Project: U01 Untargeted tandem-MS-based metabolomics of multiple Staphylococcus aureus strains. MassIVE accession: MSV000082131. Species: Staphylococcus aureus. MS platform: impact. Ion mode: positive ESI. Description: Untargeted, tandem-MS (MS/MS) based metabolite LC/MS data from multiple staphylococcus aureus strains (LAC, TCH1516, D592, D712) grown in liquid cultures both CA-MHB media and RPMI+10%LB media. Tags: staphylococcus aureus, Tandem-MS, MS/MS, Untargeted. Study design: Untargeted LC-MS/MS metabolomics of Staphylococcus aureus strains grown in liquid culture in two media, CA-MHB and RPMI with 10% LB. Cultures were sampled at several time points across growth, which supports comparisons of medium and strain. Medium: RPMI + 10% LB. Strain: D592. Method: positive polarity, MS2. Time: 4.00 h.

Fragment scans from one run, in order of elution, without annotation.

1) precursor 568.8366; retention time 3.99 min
115.085: 0.03 | 129.100: 0.08 | 133.059: 0.06 | 169.132: 0.07 | 197.127: 0.05 | 198.123: 0.08 | 213.085: 0.20 | 226.117: 0.41 | 227.120: 0.06 | 230.112: 1.00 | 231.116: 0.13 | 243.136: 0.05 | 339.201: 0.21 | 340.203: 0.04 | 356.219: 0.03 | 440.250: 0.04 | 468.245: 0.34 | 469.247: 0.10 | 553.336: 0.05

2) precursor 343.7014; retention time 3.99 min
112.085: 0.18 | 113.068: 0.07 | 115.086: 0.12 | 120.077: 0.11 | 127.084: 0.18 | 140.076: 0.06 | 155.079: 0.17 | 156.077: 0.13 | 157.108: 0.09 | 164.083: 0.10 | 169.106: 0.64 | 170.108: 0.07 | 172.112: 0.07 | 186.132: 0.26 | 187.144: 0.06 | 197.103: 0.46 | 198.104: 0.06 | 212.101: 0.06 | 214.128: 1.00 | 215.131: 0.09 | 217.129: 0.14 | 225.100: 0.11 | 229.153: 0.16 | 249.127: 0.05 | 253.088: 0.08 | 274.156: 0.05 | 310.201: 0.07 | 311.182: 0.08

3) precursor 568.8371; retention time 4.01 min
115.085: 0.04 | 129.101: 0.09 | 133.058: 0.06 | 169.132: 0.04 | 183.148: 0.03 | 197.127: 0.04 | 198.122: 0.09 | 213.086: 0.17 | 226.117: 0.47 | 227.118: 0.06 | 230.112: 1.00 | 231.115: 0.13 | 243.134: 0.06 | 339.202: 0.21 | 340.204: 0.04 | 440.249: 0.04 | 468.244: 0.32 | 469.249: 0.09 | 553.332: 0.05

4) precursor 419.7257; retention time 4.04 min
120.078: 0.07 | 127.085: 0.17 | 133.060: 0.15 | 138.126: 0.06 | 155.080: 1.00 | 156.081: 0.07 | 183.148: 0.55 | 184.148: 0.06 | 195.112: 0.05 | 213.085: 0.38 | 217.133: 0.72 | 218.133: 0.07 | 224.138: 0.07 | 230.112: 0.89 | 231.112: 0.06 | 240.169: 0.23 | 245.128: 0.44 | 246.131: 0.07 | 252.133: 0.24 | 257.128: 0.07 | 284.137: 0.05 | 302.146: 0.09 | 337.222: 0.47 | 338.227: 0.10 | 349.189: 0.06 | 365.218: 0.15 | 399.201: 0.23 | 400.201: 0.09

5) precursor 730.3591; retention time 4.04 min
129.101: 0.07 | 147.111: 0.10 | 217.132: 0.24 | 226.153: 0.14 | 244.164: 1.00 | 245.127: 0.06 | 245.167: 0.14 | 257.093: 0.03 | 340.131: 0.20 | 341.134: 0.04 | 391.234: 0.04 | 459.202: 0.05 | 487.201: 0.03 | 488.287: 0.16 | 489.289: 0.04 | 730.359: 0.97

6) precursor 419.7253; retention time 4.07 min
120.078: 0.08 | 127.084: 0.14 | 133.059: 0.08 | 138.125: 0.06 | 155.079: 1.00 | 156.082: 0.10 | 183.147: 0.69 | 184.149: 0.08 | 211.142: 0.07 | 213.086: 0.33 | 217.131: 0.59 | 218.136: 0.11 | 224.136: 0.07 | 230.112: 0.85 | 231.114: 0.11 | 240.168: 0.24 | 245.127: 0.34 | 246.129: 0.06 | 252.132: 0.32 | 285.195: 0.06 | 302.149: 0.08 | 337.222: 0.45 | 338.225: 0.13 | 349.188: 0.05 | 365.214: 0.14 | 371.210: 0.06 | 399.200: 0.22 | 400.204: 0.05

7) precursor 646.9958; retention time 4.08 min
120.079: 0.39 | 155.089: 0.16 | 183.148: 0.27 | 195.111: 0.26 | 226.117: 0.34 | 229.156: 0.16 | 235.119: 0.19 | 266.123: 0.45 | 278.148: 0.35 | 296.161: 0.22 | 314.131: 0.16 | 315.151: 0.22 | 323.172: 0.30 | 331.160: 0.45 | 341.176: 0.16 | 363.177: 0.42 | 377.215: 0.17 | 395.235: 0.18 | 405.719: 0.20 | 419.718: 0.36 | 428.213: 1.00 | 429.218: 0.15 | 558.289: 0.19 | 558.794: 0.14 | 567.297: 0.18 | 567.793: 0.15 | 616.830: 0.28 | 628.296: 0.29

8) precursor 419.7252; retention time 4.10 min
120.078: 0.12 | 127.083: 0.20 | 133.060: 0.14 | 155.080: 1.00 | 172.110: 0.06 | 183.147: 0.56 | 184.152: 0.12 | 188.143: 0.06 | 213.084: 0.42 | 217.133: 0.68 | 218.134: 0.10 | 224.139: 0.08 | 229.131: 0.05 | 230.113: 0.90 | 231.112: 0.15 | 240.170: 0.23 | 245.127: 0.35 | 246.132: 0.08 | 250.153: 0.06 | 252.133: 0.39 | 257.127: 0.07 | 302.149: 0.10 | 337.221: 0.57 | 338.219: 0.05 | 365.217: 0.21 | 371.206: 0.10 | 399.201: 0.31 | 400.208: 0.06

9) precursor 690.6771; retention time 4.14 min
120.079: 0.18 | 195.112: 0.20 | 212.137: 0.14 | 216.096: 0.15 | 217.082: 0.14 | 226.117: 0.26 | 235.117: 0.14 | 269.106: 0.25 | 278.149: 0.22 | 295.175: 0.14 | 296.161: 0.17 | 314.131: 0.15 | 323.168: 0.21 | 331.159: 0.60 | 367.232: 0.13 | 377.217: 0.12 | 380.173: 0.18 | 380.671: 0.13 | 395.229: 0.14 | 397.164: 0.23 | 428.213: 1.00 | 429.216: 0.28 | 485.238: 0.16 | 526.269: 0.14 | 623.817: 0.13 | 673.342: 0.17 | 682.350: 0.20 | 682.853: 0.19

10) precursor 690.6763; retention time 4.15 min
120.079: 0.39 | 195.111: 0.32 | 212.139: 0.20 | 216.095: 0.15 | 217.081: 0.12 | 226.116: 0.33 | 234.109: 0.14 | 235.116: 0.14 | 269.103: 0.41 | 278.149: 0.18 | 296.158: 0.16 | 323.167: 0.27 | 331.159: 0.52 | 363.177: 0.15 | 380.173: 0.34 | 395.227: 0.20 | 397.166: 0.26 | 428.213: 1.00 | 429.214: 0.29 | 471.239: 0.11 | 485.241: 0.15 | 526.262: 0.20 | 533.768: 0.12 | 623.812: 0.14 | 624.317: 0.12 | 673.341: 0.23 | 682.349: 0.25 | 682.853: 0.13

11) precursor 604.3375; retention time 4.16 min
130.047: 0.24 | 147.075: 0.39 | 170.044: 0.11 | 173.126: 0.18 | 183.148: 0.16 | 195.113: 0.09 | 201.120: 0.10 | 211.142: 0.21 | 213.084: 0.13 | 226.116: 0.33 | 230.109: 0.09 | 231.095: 0.11 | 243.109: 0.11 | 248.124: 0.52 | 277.167: 0.10 | 308.196: 0.14 | 340.161: 0.57 | 341.163: 0.10 | 409.241: 0.16 | 425.249: 0.15 | 440.252: 0.09 | 453.247: 0.39 | 454.247: 0.18 | 458.261: 0.10 | 522.266: 0.09 | 537.304: 0.12 | 555.314: 1.00 | 556.317: 0.24

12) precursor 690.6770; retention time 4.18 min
120.079: 0.22 | 195.111: 0.21 | 226.117: 0.25 | 229.152: 0.12 | 234.106: 0.13 | 235.114: 0.14 | 244.128: 0.16 | 269.106: 0.34 | 278.148: 0.23 | 296.157: 0.13 | 314.135: 0.11 | 323.167: 0.19 | 331.160: 0.57 | 363.175: 0.17 | 367.235: 0.18 | 377.218: 0.14 | 380.169: 0.24 | 395.229: 0.14 | 397.163: 0.19 | 428.214: 1.00 | 429.213: 0.24 | 485.243: 0.21 | 526.271: 0.16 | 573.312: 0.12 | 623.801: 0.12 | 673.344: 0.18 | 682.350: 0.22 | 682.850: 0.11

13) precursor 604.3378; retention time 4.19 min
127.086: 0.20 | 130.047: 0.31 | 136.085: 0.33 | 147.073: 0.44 | 155.080: 0.30 | 164.079: 0.62 | 169.132: 0.16 | 173.127: 0.35 | 183.147: 1.00 | 184.151: 0.22 | 198.121: 0.19 | 203.134: 0.18 | 211.143: 0.69 | 212.146: 0.19 | 226.117: 0.78 | 231.093: 0.18 | 248.121: 0.42 | 249.171: 0.28 | 277.165: 0.77 | 278.168: 0.15 | 300.191: 0.79 | 308.200: 0.20 | 340.159: 0.91 | 341.165: 0.17 | 453.250: 0.34 | 555.314: 0.96 | 556.317: 0.30 | 602.363: 0.23

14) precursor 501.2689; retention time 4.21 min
127.083: 0.20 | 136.074: 0.45 | 143.113: 0.06 | 155.081: 0.10 | 156.074: 0.07 | 169.131: 0.25 | 181.096: 0.28 | 183.147: 0.08 | 197.127: 0.26 | 199.105: 0.06 | 209.092: 0.07 | 212.101: 0.07 | 215.138: 1.00 | 226.117: 0.24 | 227.098: 0.06 | 230.113: 0.16 | 255.134: 0.07 | 258.105: 0.11 | 265.138: 0.06 | 272.157: 0.11 | 275.100: 0.09 | 292.129: 0.27 | 310.215: 0.08 | 325.181: 0.06 | 339.205: 0.07 | 404.148: 0.08 | 421.169: 0.16 | 468.247: 0.15

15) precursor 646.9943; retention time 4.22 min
101.072: 0.22 | 110.067: 0.24 | 155.087: 0.22 | 195.109: 0.31 | 215.138: 0.20 | 226.116: 0.44 | 227.106: 0.19 | 229.157: 0.19 | 230.112: 0.66 | 244.127: 0.31 | 245.075: 0.21 | 266.124: 0.55 | 278.152: 0.25 | 296.160: 0.25 | 314.136: 0.20 | 323.170: 0.23 | 331.159: 0.42 | 332.163: 0.20 | 341.179: 0.25 | 363.178: 0.50 | 405.724: 0.32 | 419.719: 0.34 | 428.211: 1.00 | 468.245: 0.50 | 567.297: 0.23 | 573.317: 0.20 | 617.335: 0.23 | 628.293: 0.35

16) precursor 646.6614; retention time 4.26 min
110.070: 0.25 | 120.079: 0.38 | 195.110: 0.19 | 216.097: 0.21 | 217.079: 0.23 | 226.118: 0.41 | 235.115: 0.21 | 266.123: 0.41 | 278.150: 0.32 | 296.160: 0.31 | 315.153: 0.18 | 323.174: 0.28 | 331.158: 0.53 | 341.180: 0.24 | 363.176: 0.24 | 377.213: 0.22 | 395.224: 0.23 | 419.717: 0.28 | 428.213: 1.00 | 429.218: 0.20 | 468.238: 0.19 | 500.236: 0.18 | 558.289: 0.20 | 567.295: 0.18 | 607.822: 0.28 | 616.830: 0.35 | 617.328: 0.19 | 628.296: 0.22

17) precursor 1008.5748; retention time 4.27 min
197.129: 0.05 | 226.117: 0.13 | 230.112: 0.28 | 243.128: 0.05 | 325.185: 0.13 | 339.202: 0.11 | 340.202: 0.04 | 428.216: 0.05 | 438.263: 0.12 | 439.269: 0.05 | 468.248: 0.15 | 496.273: 0.07 | 567.314: 0.30 | 568.327: 0.08 | 569.309: 0.04 | 581.324: 0.20 | 652.399: 0.13 | 653.409: 0.06 | 666.374: 0.07 | 680.396: 0.59 | 681.399: 0.21 | 682.406: 0.05 | 751.465: 0.12 | 779.467: 1.00 | 780.471: 0.51 | 781.469: 0.10 | 991.546: 0.04 | 1008.576: 0.92

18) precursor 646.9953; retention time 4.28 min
110.070: 0.31 | 120.081: 0.26 | 155.093: 0.30 | 195.111: 0.24 | 212.138: 0.23 | 217.082: 0.21 | 226.116: 0.40 | 235.116: 0.20 | 266.124: 0.39 | 278.146: 0.39 | 296.158: 0.23 | 315.151: 0.19 | 323.170: 0.43 | 331.158: 0.53 | 341.182: 0.26 | 363.176: 0.31 | 367.232: 0.19 | 395.232: 0.28 | 419.720: 0.31 | 420.221: 0.27 | 428.213: 1.00 | 429.213: 0.23 | 526.271: 0.19 | 558.292: 0.19 | 558.795: 0.22 | 607.822: 0.18 | 616.830: 0.39 | 628.293: 0.38

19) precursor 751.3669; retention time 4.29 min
136.076: 0.15 | 166.085: 0.30 | 169.134: 0.17 | 197.128: 0.19 | 209.090: 0.11 | 215.137: 0.08 | 229.116: 0.08 | 230.111: 0.08 | 233.128: 0.28 | 244.131: 0.08 | 244.165: 0.08 | 261.122: 0.60 | 263.137: 0.74 | 264.143: 0.13 | 326.170: 0.59 | 327.175: 0.14 | 342.176: 0.10 | 360.190: 0.31 | 374.166: 0.11 | 392.190: 0.11 | 461.235: 0.18 | 471.220: 0.08 | 489.234: 0.86 | 490.239: 0.20 | 588.306: 0.14 | 622.033: 0.17 | 748.338: 0.16 | 751.367: 1.00

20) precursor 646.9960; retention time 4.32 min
110.069: 0.17 | 120.079: 0.27 | 155.088: 0.15 | 195.114: 0.18 | 212.138: 0.15 | 226.118: 0.35 | 230.115: 0.18 | 235.116: 0.25 | 266.122: 0.27 | 278.150: 0.30 | 296.164: 0.28 | 314.134: 0.16 | 323.168: 0.19 | 331.161: 0.56 | 341.181: 0.17 | 363.175: 0.34 | 395.228: 0.16 | 405.722: 0.18 | 419.716: 0.30 | 428.214: 1.00 | 429.217: 0.26 | 526.271: 0.19 | 558.287: 0.18 | 567.798: 0.14 | 616.830: 0.21 | 628.292: 0.14 | 644.304: 0.68 | 645.308: 0.20

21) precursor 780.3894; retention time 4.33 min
86.095: 0.01 | 184.076: 0.01 | 217.132: 0.02 | 227.105: 0.01 | 229.154: 0.01 | 244.128: 0.01 | 245.128: 0.01 | 270.145: 0.01 | 279.140: 0.01 | 326.205: 0.02 | 342.174: 0.01 | 345.176: 0.01 | 356.224: 0.01 | 375.174: 0.01 | 546.284: 0.01 | 552.283: 0.01 | 553.273: 0.01 | 553.329: 0.01 | 554.322: 0.01 | 588.304: 0.01 | 635.326: 0.02 | 647.260: 0.01 | 663.293: 0.01 | 681.325: 0.16 | 682.331: 0.05 | 683.331: 0.01 | 778.371: 0.01 | 780.390: 1.00

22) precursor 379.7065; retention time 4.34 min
102.055: 0.04 | 118.083: 0.12 | 120.080: 0.23 | 141.100: 0.13 | 143.116: 0.16 | 169.097: 0.12 | 169.132: 0.08 | 171.112: 0.21 | 183.111: 0.18 | 197.128: 0.10 | 199.106: 0.38 | 200.110: 0.06 | 211.111: 0.03 | 217.132: 1.00 | 218.134: 0.15 | 227.101: 0.33 | 228.104: 0.04 | 229.117: 0.17 | 245.127: 0.31 | 246.132: 0.04 | 268.165: 0.15 | 273.156: 0.04 | 298.154: 0.09 | 316.163: 0.04 | 326.169: 0.06 | 344.181: 0.09

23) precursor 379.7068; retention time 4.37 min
84.046: 0.04 | 102.054: 0.04 | 118.082: 0.08 | 120.079: 0.29 | 121.082: 0.06 | 141.104: 0.11 | 143.116: 0.16 | 169.096: 0.12 | 169.133: 0.16 | 171.112: 0.24 | 183.112: 0.20 | 197.125: 0.06 | 199.106: 0.38 | 200.109: 0.06 | 217.132: 1.00 | 218.134: 0.14 | 227.101: 0.41 | 228.102: 0.08 | 229.115: 0.22 | 245.127: 0.51 | 245.165: 0.05 | 268.164: 0.22 | 288.170: 0.06 | 298.166: 0.06 | 316.166: 0.05 | 326.175: 0.06 | 344.178: 0.14 | 374.165: 0.06

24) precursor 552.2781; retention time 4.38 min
229.152: 0.07 | 296.137: 0.08 | 324.131: 0.04 | 326.205: 0.07 | 342.140: 0.14 | 343.147: 0.02 | 438.208: 0.04 | 439.194: 0.77 | 440.197: 0.15 | 441.199: 0.03 | 552.279: 1.00

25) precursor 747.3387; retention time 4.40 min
129.101: 0.04 | 147.109: 0.07 | 226.152: 0.11 | 232.062: 0.04 | 244.163: 0.86 | 245.167: 0.09 | 260.057: 0.04 | 357.111: 0.33 | 358.110: 0.04 | 504.177: 0.05 | 747.336: 1.00

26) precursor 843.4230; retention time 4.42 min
169.132: 0.01 | 215.137: 0.01 | 338.135: 0.01 | 344.179: 0.01 | 385.239: 0.01 | 407.219: 0.01 | 409.202: 0.01 | 437.200: 0.01 | 504.284: 0.01 | 550.288: 0.01 | 603.346: 0.05 | 604.352: 0.01 | 607.307: 0.01 | 744.352: 0.04 | 745.358: 0.01 | 746.363: 0.01 | 843.423: 1.00

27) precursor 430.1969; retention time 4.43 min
147.075: 0.05 | 167.083: 0.06 | 183.145: 0.05 | 188.072: 0.04 | 201.123: 0.05 | 212.098: 0.05 | 213.087: 0.08 | 243.128: 0.04 | 244.128: 0.05 | 256.127: 0.05 | 261.126: 0.12 | 272.160: 0.05 | 287.158: 0.11 | 296.164: 0.04 | 310.158: 0.29 | 311.668: 0.05 | 316.140: 0.29 | 317.142: 0.09 | 330.136: 0.11 | 365.184: 0.13 | 366.179: 0.07 | 380.663: 1.00 | 381.166: 0.19 | 382.669: 0.05 | 383.192: 0.08 | 421.180: 0.04 | 423.191: 0.19 | 430.199: 0.20

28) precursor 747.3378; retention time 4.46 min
129.101: 0.04 | 147.112: 0.09 | 217.131: 0.03 | 226.153: 0.13 | 229.148: 0.08 | 232.062: 0.05 | 244.126: 0.04 | 244.164: 1.00 | 245.130: 0.04 | 245.167: 0.18 | 260.056: 0.06 | 263.137: 0.03 | 329.121: 0.04 | 331.157: 0.03 | 357.111: 0.26 | 358.114: 0.06 | 359.112: 0.03 | 488.286: 0.07 | 747.336: 0.99

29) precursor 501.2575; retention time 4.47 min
120.079: 0.17 | 133.059: 0.12 | 136.075: 0.16 | 155.079: 0.33 | 173.125: 0.10 | 183.147: 0.40 | 204.135: 0.08 | 211.142: 0.11 | 213.083: 0.23 | 215.140: 0.07 | 217.131: 0.23 | 229.151: 0.08 | 230.112: 1.00 | 231.113: 0.11 | 233.127: 0.16 | 240.170: 0.15 | 245.125: 0.14 | 252.132: 0.16 | 261.119: 0.13 | 301.190: 0.11 | 329.181: 0.07 | 337.223: 0.27 | 338.222: 0.07 | 340.161: 0.07 | 348.194: 0.07 | 365.214: 0.13 | 387.202: 0.06 | 408.188: 0.08

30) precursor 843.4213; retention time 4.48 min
155.079: 0.02 | 201.118: 0.01 | 213.121: 0.01 | 217.116: 0.01 | 226.116: 0.02 | 229.112: 0.01 | 229.154: 0.02 | 230.114: 0.01 | 243.127: 0.01 | 244.128: 0.01 | 323.178: 0.01 | 326.215: 0.01 | 344.183: 0.02 | 415.215: 0.01 | 504.281: 0.01 | 507.230: 0.01 | 518.212: 0.01 | 522.274: 0.01 | 534.279: 0.01 | 588.311: 0.01 | 603.347: 0.05 | 604.343: 0.02 | 744.357: 0.06 | 745.366: 0.01 | 746.371: 0.02 | 841.380: 0.01 | 841.482: 0.01 | 843.423: 1.00
